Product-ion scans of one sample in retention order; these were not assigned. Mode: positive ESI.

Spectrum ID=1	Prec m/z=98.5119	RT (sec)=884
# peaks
78.000=4
87.004=100
88.005=5
95.011=4
96.009=59
97.009=12

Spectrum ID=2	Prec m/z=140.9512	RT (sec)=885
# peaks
89.942=4
90.946=4
98.975=17
113.964=17
116.933=3
116.985=14
117.935=8
117.981=4
118.941=10
121.960=3
122.056=3
125.967=4
126.930=3
128.948=5
130.968=3
131.940=4
136.954=3
140.951=100

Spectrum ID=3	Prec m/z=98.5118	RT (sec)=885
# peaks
77.997=4
86.006=4
87.004=100
88.002=4
90.947=6
95.013=7
96.009=82
97.010=21

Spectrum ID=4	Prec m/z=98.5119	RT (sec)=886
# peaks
77.998=11
87.004=100
88.005=5
95.011=4
96.009=94
97.009=18

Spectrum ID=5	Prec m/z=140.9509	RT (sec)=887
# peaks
74.953=4
88.935=3
90.945=5
90.957=6
92.954=6
97.948=6
98.974=31
113.962=16
115.978=4
116.982=9
118.032=6
118.941=4
130.035=6
130.962=4
131.974=17
132.957=10
134.997=6
140.950=100

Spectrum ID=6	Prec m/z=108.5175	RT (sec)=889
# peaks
76.998=6
77.999=11
80.929=5
86.007=25
87.004=77
89.934=8
95.012=12
95.953=7
96.010=100
97.030=16
98.016=24
98.944=6
98.994=4
99.949=12
99.990=4
105.014=6
106.034=6
107.017=12

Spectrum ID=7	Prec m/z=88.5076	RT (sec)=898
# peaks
77.999=23
78.097=6
78.998=5
87.004=100

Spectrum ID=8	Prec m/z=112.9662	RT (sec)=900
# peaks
79.921=7
87.006=9
88.007=15
90.948=100
97.012=19
97.921=12
99.011=13
100.006=10
100.942=29
102.960=11
106.014=22
107.011=10
108.957=9

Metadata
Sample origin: Citrus medica
Instrument: maXis 4G
Preparation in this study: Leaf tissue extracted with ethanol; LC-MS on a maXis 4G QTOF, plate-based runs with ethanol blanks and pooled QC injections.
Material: leaf
Extract: ethanol
Strain: Citron
Dataset: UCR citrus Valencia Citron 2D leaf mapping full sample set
